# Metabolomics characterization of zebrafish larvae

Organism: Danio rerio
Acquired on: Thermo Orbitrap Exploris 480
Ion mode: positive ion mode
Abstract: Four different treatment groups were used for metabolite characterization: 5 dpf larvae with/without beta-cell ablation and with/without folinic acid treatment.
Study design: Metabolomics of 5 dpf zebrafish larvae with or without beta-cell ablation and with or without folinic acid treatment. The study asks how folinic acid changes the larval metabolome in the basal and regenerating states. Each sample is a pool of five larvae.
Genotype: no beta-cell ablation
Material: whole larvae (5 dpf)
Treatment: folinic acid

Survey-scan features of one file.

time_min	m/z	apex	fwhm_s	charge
7.85	159.088	1.8e5	6	-
7.85	190.082	1.7e5	4	-
7.85	152.057	1.2e5	30	-
7.85	352.103	8.1e4	8	-
7.86	101.017	9.8e4	17	-
7.88	174.087	8.0e4	21	-
7.89	98.071	7.3e5	3	-
7.89	124.087	3.0e5	3	-
7.90	266.124	4.5e5	7	1
7.90	365.106	3.0e5	6	1
7.90	286.140	1.3e5	7	1
7.90	381.080	1.3e5	6	-
7.90	149.018	1.1e5	18	-
7.90	244.140	1.0e5	6	-
7.90	148.025	8.7e4	16	-
7.90	248.113	8.2e4	6	-
7.90	475.177	8.1e4	5	-
7.90	112.051	7.9e4	19	-
7.91	114.066	7.1e5	12	-
7.91	360.150	4.6e5	6	1
7.91	343.124	3.0e5	6	-
7.91	310.176	2.4e5	7	1
7.91	460.240	2.3e5	6	1
7.91	325.114	1.1e5	5	-
7.91	85.028	8.5e4	5	-
7.92	110.071	5.9e5	3	-
7.93	103.087	1.9e5	3	-
7.93	303.031	1.6e5	7	-
7.93	156.067	1.4e5	8	-
7.93	87.092	1.3e5	3	-
7.93	216.134	9.1e4	6	-
7.96	359.193	4.4e5	6	1
7.96	170.092	4.3e5	9	1
7.96	108.056	3.0e5	8	-
7.96	408.231	1.7e5	7	-
7.96	393.250	1.3e5	6	-
7.96	339.176	1.2e5	6	-
7.96	270.100	1.2e5	5	-
7.96	213.098	8.2e4	6	-
7.97	304.162	6.7e5	4	1
7.97	111.055	5.6e5	8	1
7.97	320.184	5.5e5	5	-
7.97	98.071	3.1e5	5	-
7.97	364.703	2.9e5	7	2
7.97	367.066	2.7e5	28	1
7.97	157.074	2.6e5	15	1
7.97	294.181	1.6e5	5	1
7.97	371.187	1.6e5	6	-
7.97	280.128	1.5e5	6	-
7.97	351.176	1.5e5	6	1
7.97	246.206	1.2e5	28	-
7.97	319.180	1.1e5	4	-
7.97	97.040	9.3e4	102	-
7.97	387.199	8.6e4	6	-
7.97	393.120	7.9e4	6	-
7.98	165.088	1.7e5	12	-
7.99	280.139	2.4e5	6	1
7.99	105.110	1.9e5	2	-
7.99	377.146	1.4e5	7	-
7.99	289.180	9.7e4	6	-
7.99	122.081	8.5e4	17	-
8.00	81.045	5.4e5	3	-
8.00	290.184	5.4e5	6	-
8.00	340.198	2.0e5	4	1
8.00	156.083	1.7e5	8	-
8.01	272.018	4.1e5	71	1
8.01	359.168	8.4e4	6	-
8.03	305.229	1.1e5	5	-
8.05	284.122	9.6e4	8	-
8.05	275.165	7.6e4	6	-
8.06	85.076	3.2e5	6	-
8.06	100.063	9.2e4	2	-
8.07	229.058	7.8e4	6	-
8.08	81.045	5.3e5	4	-
8.08	268.104	1.8e5	26	-
8.08	340.140	8.9e4	6	-
8.11	230.158	1.6e5	6	-
8.11	385.726	8.4e4	8	2
8.12	260.197	5.2e5	7	1
8.13	241.130	3.5e5	5	1
8.13	207.207	1.0e5	8	-
8.13	416.420	7.7e4	10	-
8.14	540.263	1.8e5	5	-
8.14	276.192	9.4e4	5	-
8.15	82.052	1.2e5	3	-
8.15	148.133	1.2e5	16	-
8.15	289.162	8.0e4	6	-
8.16	81.045	5.1e5	5	-
8.16	104.114	1.1e5	10	-
8.16	261.156	1.0e5	6	-
8.18	114.066	5.7e5	6	-
8.19	145.097	1.0e5	6	-
8.20	100.063	1.6e5	4	-
8.20	196.119	9.2e4	3	-
8.21	246.108	7.6e5	7	-
8.21	249.107	1.8e5	6	-
8.21	245.105	1.4e5	7	-
8.21	237.090	1.3e5	7	-
8.22	116.107	4.2e5	10	-
8.22	269.093	4.2e5	9	-
8.22	245.057	4.0e5	8	1
8.22	198.114	1.9e5	6	-
8.22	268.090	9.2e4	6	-
8.22	135.088	8.3e4	8	-
8.22	278.994	8.3e4	7	-
8.22	182.097	8.0e4	7	-
8.23	85.076	3.7e5	5	-
8.23	199.123	1.4e5	6	-
8.23	182.110	1.3e5	6	-
8.23	238.076	1.1e5	7	-
8.24	222.102	6.4e5	7	-
8.24	239.150	3.8e5	9	1
8.24	242.642	1.4e5	6	-
8.24	368.063	1.0e5	8	-
8.24	248.161	9.3e4	7	-
8.24	267.039	7.9e4	8	-
8.24	263.106	7.7e4	10	-
8.24	261.031	7.7e4	8	-
8.29	274.188	6.3e5	7	1
8.29	290.146	9.6e4	8	-
8.29	290.210	8.4e4	6	-
8.30	81.045	4.9e5	19	-
8.30	178.059	2.8e5	60	-
8.30	156.070	9.1e4	11	-
8.31	104.110	3.7e5	12	-
8.31	90.091	1.5e5	28	-
8.33	262.151	4.7e5	6	1
8.33	104.992	1.2e5	10	-
8.33	279.158	8.5e4	19	-
8.34	74.096	1.5e5	12	-
8.35	428.262	2.7e5	6	1
8.35	708.337	1.2e5	6	-
8.36	204.134	2.5e5	45	-
8.36	234.145	1.6e5	6	1
8.36	190.144	1.4e5	15	-
8.36	401.106	1.4e5	8	1
8.36	214.634	9.4e4	5	-
8.41	129.102	4.6e5	7	1
8.41	104.992	1.5e5	7	-
8.41	257.197	1.3e5	4	1
8.41	275.172	7.7e4	6	-
8.42	85.076	5.7e5	7	-
8.42	246.181	2.0e5	7	-
8.42	215.125	7.7e4	17	-
8.47	176.164	1.5e5	10	1
8.48	134.117	1.2e5	12	-
8.50	276.167	3.6e5	7	1
8.51	121.105	4.2e5	12	1
8.52	177.135	1.4e5	17	-
8.52	262.907	8.2e4	40	-
8.53	85.076	6.7e5	5	-
8.54	114.066	5.3e5	9	-
8.54	81.045	3.8e5	5	-
8.54	122.081	1.1e5	2	-
8.54	142.948	1.1e5	43	-
8.57	242.208	3.1e5	9	-
8.58	246.156	2.7e5	7	1
8.59	85.076	5.8e5	3	-
8.61	74.060	2.1e5	27	-
8.61	87.092	1.6e5	16	-
8.62	164.128	4.3e5	9	1
8.63	248.161	1.8e5	6	1
8.63	104.071	1.6e5	10	-
8.63	262.151	1.3e5	7	1
8.64	103.087	2.1e5	15	-
8.64	87.092	1.7e5	5	-
8.65	232.140	1.7e5	6	1
8.67	81.045	3.6e5	18	-
8.69	289.162	1.2e5	6	-
8.69	218.150	8.8e4	6	-
8.70	104.992	1.9e5	16	-
8.72	85.076	6.9e5	3	1
8.72	114.066	5.6e5	6	-
8.72	74.096	1.4e5	27	-
8.73	137.125	2.4e5	10	-
8.73	161.114	2.2e5	9	-
8.73	138.135	1.9e5	10	-
8.73	77.091	1.1e5	11	-
8.73	155.129	1.0e5	12	1
8.75	74.060	2.0e5	7	-
8.75	234.145	8.2e4	7	-
8.77	244.166	1.5e5	16	1
8.78	194.118	9.5e4	44	-
8.79	100.076	2.4e5	12	1
8.82	117.102	5.4e5	7	1
8.88	160.108	1.1e5	8	-
8.89	130.098	1.4e5	28	-
8.90	118.086	5.0e5	40	1
8.90	104.992	1.7e5	11	-
8.90	106.086	1.4e5	8	-
8.90	212.139	9.2e4	10	-
8.93	103.087	3.4e5	9	1
8.93	101.071	2.7e5	38	-
8.93	119.081	1.2e5	28	-
8.93	128.118	9.6e4	32	-
8.94	74.060	1.9e5	26	-
8.97	200.197	2.3e5	26	-
8.99	218.150	1.3e5	5	1
9.00	246.156	2.8e5	5	1
9.00	192.123	2.4e5	10	1
9.00	158.922	9.9e4	6	-
9.02	196.878	1.5e5	5	-
9.02	78.956	1.2e5	5	-
9.02	202.969	1.1e5	6	-
9.03	122.924	7.2e5	2	-
9.03	160.901	6.0e5	6	-
9.04	156.042	5.4e5	4	-
9.04	120.966	2.5e5	8	-
9.04	300.946	1.4e5	5	-
9.04	162.900	1.1e5	6	-
9.05	176.894	1.2e5	22	-
9.05	250.808	8.9e4	10	-
9.06	231.989	3.3e5	20	-
9.06	194.033	1.8e5	9	-
9.06	330.819	1.5e5	3	-
9.06	454.832	8.5e4	5	-
9.06	309.974	8.2e4	6	-
9.06	552.810	7.9e4	3	-
9.06	178.878	7.8e4	3	-
9.07	96.928	5.9e5	7	-
9.07	214.850	2.5e5	20	-
9.07	278.952	1.4e5	22	-
9.07	274.852	1.1e5	20	-
9.07	348.785	7.7e4	5	-
9.08	179.093	3.4e5	3	-
9.08	197.103	3.1e5	5	-
9.08	196.119	2.3e5	3	-
9.08	84.044	8.8e4	52	-
9.10	312.827	1.0e5	15	-
9.10	650.786	8.9e4	19	-
9.11	79.990	3.3e5	10	-
9.11	77.927	1.1e5	5	-
9.12	121.923	3.9e5	14	-
9.12	221.897	1.8e5	14	-
9.12	83.224	1.5e5	5	-
9.12	360.812	1.5e5	15	-
9.12	500.856	1.0e5	14	-
9.12	316.909	8.7e4	5	-
9.12	178.879	8.1e4	16	-
9.12	856.706	7.6e4	4	-
9.13	123.920	7.6e5	14	-
9.13	610.852	7.0e5	14	1
9.13	334.874	5.0e5	17	-
9.13	402.840	5.0e5	11	-
9.13	315.879	4.5e5	9	-
9.13	81.045	4.3e5	22	-
9.13	276.868	3.8e5	18	-
9.13	278.943	3.6e5	19	-
9.13	812.760	2.6e5	7	-
9.13	744.771	2.0e5	8	-
9.13	796.749	1.9e5	9	1
9.13	785.766	1.8e5	8	-
9.13	707.788	1.8e5	7	-
9.13	236.931	1.7e5	9	-
9.13	793.758	1.5e5	8	-
9.13	786.756	1.5e5	12	-
9.13	415.901	1.5e5	12	-
9.13	835.746	1.5e5	9	1
9.13	670.759	1.4e5	10	-
9.13	570.781	1.4e5	15	-
9.13	850.697	1.3e5	15	-
9.13	317.877	1.2e5	11	-
9.13	697.282	1.2e5	10	-
9.13	472.823	1.0e5	15	-
9.13	752.762	8.7e4	6	-
9.13	458.789	8.6e4	17	-
9.13	595.794	8.6e4	5	-
9.13	606.760	8.5e4	5	-
9.14	728.801	6.5e5	7	1
9.14	616.809	5.3e5	7	-
9.14	322.874	5.1e5	12	-
9.14	826.777	4.9e5	7	-
9.14	696.775	4.4e5	9	1
9.14	518.830	4.4e5	7	-
9.14	862.715	4.2e5	9	-
9.14	609.810	3.3e5	7	-
9.14	708.828	3.1e5	12	-
9.14	652.745	2.8e5	11	-
9.14	750.722	2.7e5	13	-
9.14	404.838	2.5e5	5	-
9.14	689.772	2.4e5	4	2
9.14	695.781	2.2e5	9	-
9.14	745.769	2.1e5	8	-
9.14	688.775	2.0e5	10	-
9.14	83.224	2.0e5	6	-
9.14	787.751	1.9e5	9	1
9.14	632.822	1.8e5	7	-
9.14	848.699	1.8e5	12	-
9.14	488.836	1.6e5	14	-
9.14	611.809	1.6e5	8	-
9.14	864.260	1.5e5	3	-
9.14	516.810	1.3e5	14	-
9.14	894.724	1.3e5	6	-
9.14	850.743	1.3e5	7	-
9.14	436.866	1.3e5	10	-
9.14	841.761	1.3e5	6	-
9.14	418.836	1.3e5	9	-
9.14	805.764	1.3e5	5	-
9.14	80.534	1.3e5	3	-
9.14	125.918	1.3e5	14	-
9.14	814.722	1.2e5	5	-
9.14	736.777	1.2e5	5	-
9.14	604.760	1.1e5	7	-
9.14	742.787	1.1e5	9	-
9.14	686.788	1.1e5	11	-
9.14	698.281	1.1e5	6	-
9.14	809.263	1.0e5	6	-
9.14	801.257	1.0e5	7	-
9.14	885.729	1.0e5	7	-
9.14	664.791	9.5e4	7	-
9.14	883.743	9.2e4	7	-
9.14	280.941	9.1e4	18	-
9.14	662.792	7.8e4	7	-
9.15	502.815	3.3e5	9	-
9.15	714.783	2.6e5	7	-
9.15	319.873	2.4e5	11	-
9.15	334.919	1.9e5	11	-
9.15	511.833	1.9e5	4	-
9.15	413.856	1.6e5	7	-
9.15	586.812	1.5e5	11	-
9.15	111.915	1.4e5	12	-
9.15	554.768	1.4e5	14	-
9.15	334.866	1.3e5	8	-
9.15	792.778	1.2e5	9	-
9.15	807.764	1.1e5	4	2
9.15	842.750	1.1e5	5	-
9.15	709.786	1.1e5	5	-
9.15	693.798	1.0e5	7	-
9.15	373.833	1.0e5	17	-
9.15	572.876	9.9e4	14	-
9.15	179.064	9.0e4	8	-
9.15	702.736	8.8e4	11	-
9.15	767.737	8.2e4	12	-
9.15	471.809	8.1e4	7	-
9.15	282.980	8.1e4	20	-
9.16	306.861	5.2e5	10	-
9.16	99.055	1.9e5	10	-
9.16	786.267	1.0e5	7	-
9.16	734.748	8.7e4	5	-
9.16	91.421	8.6e4	5	-
9.16	81.988	7.9e4	7	-
9.17	794.749	3.5e5	8	-
9.17	338.888	1.2e5	12	-
9.17	758.728	9.9e4	11	-
9.19	136.933	5.3e5	9	-
9.19	206.886	4.6e5	13	-
9.19	358.814	3.1e5	18	-
9.19	234.937	2.7e5	13	-
9.19	136.949	2.6e5	10	-
9.19	631.827	2.0e5	9	-
9.19	122.922	2.0e5	3	-
9.19	752.721	1.7e5	12	-
9.19	96.925	1.6e5	19	-
9.19	236.900	1.6e5	12	-
9.19	811.762	1.5e5	7	-
9.19	687.790	1.4e5	11	-
9.19	435.871	1.4e5	9	-
9.19	843.743	1.3e5	9	1
9.19	138.919	9.5e4	20	-
9.19	833.757	8.0e4	7	-
9.19	782.733	7.7e4	5	-
9.20	234.902	7.0e5	13	-
9.20	568.784	4.0e5	14	-
9.20	100.063	2.7e5	5	-
9.20	224.898	2.0e5	12	-
9.20	710.827	1.5e5	11	-
9.20	737.764	1.5e5	6	-
9.20	388.861	1.5e5	18	-
9.20	182.964	1.4e5	20	-
9.20	768.734	1.3e5	12	-
9.20	307.869	1.2e5	5	-
9.20	694.810	1.1e5	8	-
9.20	730.800	1.1e5	7	-
9.20	77.927	8.4e4	6	-
9.20	84.044	7.9e4	17	-
9.21	764.737	6.8e5	13	1
9.21	332.915	6.7e5	9	-
9.21	374.827	6.2e5	17	-
9.21	727.805	4.3e5	7	-
9.21	486.838	4.2e5	14	-
9.21	472.805	4.1e5	14	-
9.21	514.872	3.6e5	14	-
9.21	864.712	3.3e5	8	-
9.21	305.870	3.1e5	7	-
9.21	310.829	3.1e5	18	-
9.21	432.853	3.0e5	13	-
9.21	420.852	2.8e5	10	-
9.21	584.815	2.6e5	10	-
9.21	192.907	2.4e5	15	-
9.21	795.753	2.3e5	9	-
9.21	596.836	2.3e5	14	-
9.21	332.928	2.2e5	12	-
9.21	654.744	2.2e5	12	-
9.21	376.919	2.1e5	15	-
9.21	743.786	1.9e5	8	-
9.21	892.726	1.8e5	11	-
9.21	746.768	1.8e5	8	-
9.21	806.806	1.7e5	12	-
9.21	738.762	1.7e5	8	1
9.21	532.825	1.6e5	12	-
